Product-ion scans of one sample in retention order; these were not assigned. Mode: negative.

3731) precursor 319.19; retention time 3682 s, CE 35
Peak m/z              Relative intensity
241.29                122
257.31                101
275.06                77
283.31                125
301.17                999

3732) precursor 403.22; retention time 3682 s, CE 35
Peak m/z              Relative intensity
212.94                145
288.97                526
296.42                191
303.50                456
306.98                242
323.37                272
325.47                226
339.37                214
345.37                270
357.18                835
359.27                308
367.08                775
375.06                181
385.23                999

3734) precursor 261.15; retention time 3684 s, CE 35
Peak m/z              Relative intensity
243.16                999

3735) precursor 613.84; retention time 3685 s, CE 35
Peak m/z              Relative intensity
363.26                410
479.69                169
509.06                171
545.43                239
567.00                999
568.37                411
569.84                281
571.24                425
578.03                264
582.04                227
587.84                179
589.75                310
594.85                273
595.91                366

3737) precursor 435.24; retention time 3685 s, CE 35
Peak m/z              Relative intensity
205.26                91
275.11                106
325.01                79
355.50                116
362.04                148
367.95                108
389.14                388
389.98                250
391.29                84
399.15                67
400.03                77
415.09                120
416.95                999
420.87                97

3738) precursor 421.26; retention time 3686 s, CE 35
Peak m/z              Relative intensity
235.22                264
321.39                156
325.39                262
333.24                177
357.24                617
361.27                170
375.10                999
376.72                195
377.41                200
378.12                160
386.26                196
401.36                197
403.07                200
404.18                335

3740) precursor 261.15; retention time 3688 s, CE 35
Peak m/z              Relative intensity
243.15                999

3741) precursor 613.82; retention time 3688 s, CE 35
Peak m/z              Relative intensity
397.35                281
455.35                256
466.26                258
508.17                150
517.41                420
518.43                185
523.90                144
543.09                212
567.21                881
569.25                279
577.65                397
595.76                999
596.50                476
606.10                223

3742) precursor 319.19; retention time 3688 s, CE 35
Peak m/z              Relative intensity
241.22                113
275.19                61
283.24                82
301.24                999

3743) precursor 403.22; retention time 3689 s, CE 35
Peak m/z              Relative intensity
171.41                188
275.04                318
289.10                298
307.16                130
313.74                179
339.35                163
343.11                200
356.65                129
357.30                442
359.27                203
374.60                144
385.19                999
386.19                161
393.38                218

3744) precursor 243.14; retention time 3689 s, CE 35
Peak m/z              Relative intensity
92.87                 120
127.11                80
155.32                87
156.95                60
175.04                55
181.23                98
183.06                125
197.19                92
199.10                865
207.61                47
225.09                999
226.01                55
227.13                802
241.26                58

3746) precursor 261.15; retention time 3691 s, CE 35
Peak m/z              Relative intensity
243.10                999

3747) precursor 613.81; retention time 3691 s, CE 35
Peak m/z              Relative intensity
194.04                185
253.30                379
331.72                328
441.33                197
461.18                180
514.20                361
518.16                392
525.33                274
567.11                348
567.97                338
569.99                281
595.01                999
596.60                299
605.19                627

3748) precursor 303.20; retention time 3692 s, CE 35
Peak m/z              Relative intensity
285.20                999

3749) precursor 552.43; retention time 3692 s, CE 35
Peak m/z              Relative intensity
203.93                228
221.76                585
448.14                260
456.14                999
456.88                228
495.70                399
496.36                599
506.00                348
513.88                227
516.21                601
517.67                510
533.34                290
534.25                560
535.49                330

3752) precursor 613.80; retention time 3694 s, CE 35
Peak m/z              Relative intensity
284.73                68
485.21                234
495.48                80
521.20                124
522.90                107
548.79                105
567.37                216
570.10                134
572.27                116
577.66                177
588.13                86
590.38                175
595.79                999
599.03                186

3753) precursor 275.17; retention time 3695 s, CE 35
Peak m/z              Relative intensity
257.17                999

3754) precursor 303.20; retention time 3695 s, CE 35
Peak m/z              Relative intensity
285.18                999

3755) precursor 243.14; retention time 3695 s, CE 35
Peak m/z              Relative intensity
74.97                 53
92.91                 161
114.92                45
174.97                148
181.08                50
183.08                304
185.04                59
197.07                255
199.07                999
207.27                45
223.27                40
225.12                851
225.84                221
227.16                568

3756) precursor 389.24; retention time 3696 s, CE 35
Peak m/z              Relative intensity
187.12                49
219.31                46
289.29                78
291.05                52
293.22                123
301.01                78
329.36                87
343.25                113
345.48                98
353.32                320
359.35                79
360.51                188
371.10                999
372.09                146

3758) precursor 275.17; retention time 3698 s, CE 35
Peak m/z              Relative intensity
257.19                999

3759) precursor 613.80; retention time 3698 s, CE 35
Peak m/z              Relative intensity
221.12                285
290.09                328
373.15                254
485.38                276
510.01                237
524.06                323
547.22                402
551.21                498
558.82                300
567.28                999
568.12                393
569.16                216
595.25                967
597.07                195

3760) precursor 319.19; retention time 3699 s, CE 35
Peak m/z              Relative intensity
241.28                98
257.38                68
273.39                56
283.26                125
301.26                999

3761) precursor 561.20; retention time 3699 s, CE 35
Peak m/z              Relative intensity
230.69                275
255.39                187
371.20                280
425.22                152
465.51                317
473.27                886
493.29                156
498.40                222
515.22                999
517.31                204
528.57                201
542.83                668
544.21                153
547.71                213

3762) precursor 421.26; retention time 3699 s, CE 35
Peak m/z              Relative intensity
246.90                148
249.19                45
257.16                220
325.38                80
329.14                86
340.35                47
355.29                53
357.34                598
375.07                907
377.25                74
377.92                57
385.33                59
386.16                291
403.10                999

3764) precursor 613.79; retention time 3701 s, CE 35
Peak m/z              Relative intensity
292.92                338
349.25                212
420.79                381
473.67                300
485.43                176
507.03                335
545.20                196
547.92                258
554.54                381
566.97                999
567.96                274
570.73                719
595.45                666
604.07                271

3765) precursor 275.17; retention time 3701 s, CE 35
Peak m/z              Relative intensity
257.18                999

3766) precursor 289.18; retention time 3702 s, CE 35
Peak m/z              Relative intensity
271.23                999

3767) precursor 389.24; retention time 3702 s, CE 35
Peak m/z              Relative intensity
197.12                71
275.23                77
292.99                106
317.11                82
339.40                77
343.23                310
345.19                112
346.00                204
351.26                80
352.63                107
353.29                195
371.25                999
372.10                85
379.76                81

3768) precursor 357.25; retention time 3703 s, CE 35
Peak m/z              Relative intensity
227.51                55
269.04                58
295.14                43
299.18                54
310.98                205
313.99                42
321.31                42
323.38                90
339.22                999
339.89                56
341.37                79

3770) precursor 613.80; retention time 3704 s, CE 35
Peak m/z              Relative intensity
317.15                352
495.97                426
523.30                287
551.39                559
554.66                281
556.75                337
558.66                255
566.77                761
569.75                667
570.54                224
581.50                366
583.22                256
594.97                597
596.45                999

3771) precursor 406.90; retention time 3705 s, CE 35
Peak m/z              Relative intensity
292.98                163
311.00                999
319.19                46
327.16                57
360.32                58
365.17                61
369.90                56
388.45                128
389.13                418

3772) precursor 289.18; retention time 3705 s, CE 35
Peak m/z              Relative intensity
271.17                999
273.31                64

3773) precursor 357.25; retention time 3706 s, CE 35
Peak m/z              Relative intensity
243.23                47
311.00                193
313.17                116
339.18                999
339.83                45
341.19                115

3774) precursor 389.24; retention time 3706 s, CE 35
Peak m/z              Relative intensity
261.36                49
274.89                86
293.05                131
301.40                57
305.10                50
343.09                194
345.12                290
346.08                71
352.29                44
353.21                372
357.47                43
370.09                97
371.21                999
371.90                59

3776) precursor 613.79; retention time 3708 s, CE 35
Peak m/z              Relative intensity
372.23                155
385.19                172
499.95                334
505.38                689
518.16                142
540.48                239
567.05                851
568.18                130
570.24                277
577.24                999
578.19                241
584.07                498
585.81                133
614.19                205

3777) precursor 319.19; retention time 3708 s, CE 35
Peak m/z              Relative intensity
241.26                56
257.16                83
260.39                43
273.24                43
283.26                120
301.20                999

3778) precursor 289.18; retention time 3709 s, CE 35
Peak m/z              Relative intensity
271.27                999

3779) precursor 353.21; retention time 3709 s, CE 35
Peak m/z              Relative intensity
257.09                120
259.45                87
283.24                96
285.46                42
307.14                129
309.10                68
309.72                53
317.04                41
335.26                999
336.34                49
337.40                185

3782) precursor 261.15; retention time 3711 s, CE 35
Peak m/z              Relative intensity
243.12                999

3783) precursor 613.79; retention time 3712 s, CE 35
Peak m/z              Relative intensity
327.66                286
412.16                222
437.79                296
468.63                223
473.79                187
495.43                217
505.84                338
511.53                242
533.28                193
567.34                825
573.88                699
595.35                999
596.25                199
599.27                199

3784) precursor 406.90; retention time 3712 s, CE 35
Peak m/z              Relative intensity
182.02                51
292.99                147
311.01                999
311.84                44
360.13                77
361.31                102
363.30                54
371.23                82
389.17                820

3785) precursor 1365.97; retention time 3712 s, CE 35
Peak m/z              Relative intensity
1347.74               999

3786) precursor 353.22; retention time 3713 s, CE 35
Peak m/z              Relative intensity
259.40                81
291.22                53
307.12                134
309.10                80
311.00                87
317.27                167
335.32                999
337.12                148

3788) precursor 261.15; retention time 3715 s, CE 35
Peak m/z              Relative intensity
243.12                999

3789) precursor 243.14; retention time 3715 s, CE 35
Peak m/z              Relative intensity
74.97                 71
92.96                 152
179.30                52
183.02                397
197.18                144
199.15                899
201.14                108
207.17                55
213.31                45
215.37                67
223.03                50
225.18                999
226.08                57
227.09                744

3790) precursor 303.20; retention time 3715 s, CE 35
Peak m/z              Relative intensity
259.15                51
285.28                999

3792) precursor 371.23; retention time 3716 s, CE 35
Peak m/z              Relative intensity
269.26                48
327.34                189
353.24                999

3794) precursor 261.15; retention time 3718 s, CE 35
Peak m/z              Relative intensity
243.17                999

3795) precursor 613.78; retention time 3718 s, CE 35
Peak m/z              Relative intensity
238.91                427
246.94                462
359.55                390
360.27                623
429.18                429
447.31                697
518.15                377
566.99                774
569.79                999
578.05                330
583.30                579
594.85                355
595.60                855
596.27                326

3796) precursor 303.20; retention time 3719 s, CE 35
Peak m/z              Relative intensity
285.19                999
287.21                53

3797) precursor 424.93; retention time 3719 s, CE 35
Peak m/z              Relative intensity
202.97                267
291.00                260
338.96                218
341.02                322
363.60                220
379.04                941
381.56                619
386.07                201
388.11                322
389.19                220
406.13                280
407.27                999
416.32                380
424.69                525

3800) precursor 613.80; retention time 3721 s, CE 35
Peak m/z              Relative intensity
426.12                295
449.03                199
483.99                222
488.79                162
491.35                484
517.20                146
527.91                188
566.96                999
567.92                305
589.97                211
591.08                154
594.83                229
595.84                433
596.53                498

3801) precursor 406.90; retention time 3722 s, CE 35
Peak m/z              Relative intensity
293.01                88
310.95                999
361.26                58
363.14                59
370.97                88
388.78                240
389.39                404

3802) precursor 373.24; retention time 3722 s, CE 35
Peak m/z              Relative intensity
133.02                211
199.25                701
297.30                496
311.18                765
326.66                231
327.43                251
337.52                456
355.15                999
356.18                599

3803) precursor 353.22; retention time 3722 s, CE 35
Peak m/z              Relative intensity
257.35                65
259.28                84
293.94                43
307.13                65
309.35                126
309.99                50
317.07                102
325.46                42
335.27                999
336.19                41
337.36                231

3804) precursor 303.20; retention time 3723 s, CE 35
Peak m/z              Relative intensity
285.30                999

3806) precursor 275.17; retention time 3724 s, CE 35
Peak m/z              Relative intensity
257.15                999

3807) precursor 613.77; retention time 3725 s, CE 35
Peak m/z              Relative intensity
313.01                172
314.60                279
500.42                118
502.84                311
504.71                353
515.17                238
523.46                167
530.01                142
568.02                459
573.31                165
591.16                999
595.30                859
596.01                475
613.78                140

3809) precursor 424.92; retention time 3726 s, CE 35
Peak m/z              Relative intensity
211.24                145
308.84                124
327.00                156
332.27                300
351.35                132
356.37                161
365.36                132
380.30                171
381.38                238
383.05                251
388.12                251
406.36                442
407.34                999
415.44                155

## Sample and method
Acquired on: LTQ-FT (Thermo Fisher Scientific)
Sample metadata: a blank or control run
Study: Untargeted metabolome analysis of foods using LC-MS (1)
